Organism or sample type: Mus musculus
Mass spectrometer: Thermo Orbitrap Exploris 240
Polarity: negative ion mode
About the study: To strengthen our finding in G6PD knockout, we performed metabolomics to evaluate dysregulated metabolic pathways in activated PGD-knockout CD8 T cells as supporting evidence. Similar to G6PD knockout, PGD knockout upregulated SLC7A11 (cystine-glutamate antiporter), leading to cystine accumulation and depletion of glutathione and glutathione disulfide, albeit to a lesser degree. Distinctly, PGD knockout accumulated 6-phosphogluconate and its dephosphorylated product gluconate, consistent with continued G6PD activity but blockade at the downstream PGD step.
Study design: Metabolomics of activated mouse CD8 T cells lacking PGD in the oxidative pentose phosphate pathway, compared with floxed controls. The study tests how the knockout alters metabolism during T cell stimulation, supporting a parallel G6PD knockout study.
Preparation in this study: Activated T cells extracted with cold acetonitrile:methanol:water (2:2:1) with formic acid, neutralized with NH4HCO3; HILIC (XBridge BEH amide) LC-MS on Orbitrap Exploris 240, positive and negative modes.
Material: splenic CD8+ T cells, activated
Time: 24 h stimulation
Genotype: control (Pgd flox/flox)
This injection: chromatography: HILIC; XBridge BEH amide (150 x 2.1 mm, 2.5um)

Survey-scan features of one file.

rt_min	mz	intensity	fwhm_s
3.97	209.082	5.1e4	4
3.97	76.778	5.1e4	4
3.97	257.176	5.1e4	5
3.97	201.149	5.0e4	4
3.97	155.108	5.0e4	4
3.97	209.093	4.8e4	5
3.97	317.160	4.8e4	5
3.97	147.066	4.8e4	4
3.97	71.014	4.7e4	10
3.97	183.103	4.7e4	5
3.97	287.223	4.5e4	4
3.97	199.097	4.5e4	6
3.97	257.139	4.5e4	4
3.97	329.094	4.5e4	4
3.97	225.150	4.4e4	3
3.97	431.316	4.3e4	4
3.97	281.001	3.6e4	5
3.97	249.150	3.4e4	5
3.97	127.040	3.4e4	6
3.99	766.540	6.8e5	4
3.99	738.509	4.8e5	4
3.99	764.524	4.6e5	4
3.99	722.514	4.0e5	4
3.99	762.509	3.5e5	4
3.99	842.556	3.3e5	3
3.99	95.025	3.0e5	4
3.99	790.540	2.6e5	4
3.99	748.530	2.6e5	4
3.99	746.514	2.5e5	4
3.99	160.044	2.3e5	4
3.99	870.587	2.0e5	3
3.99	750.546	1.9e5	4
3.99	844.570	1.9e5	5
3.99	868.571	1.8e5	3
3.99	347.080	1.6e5	5
3.99	788.524	1.4e5	4
3.99	227.693	1.1e5	4
3.99	716.525	1.1e5	4
3.99	176.039	9.6e4	6
3.99	740.525	9.3e4	4
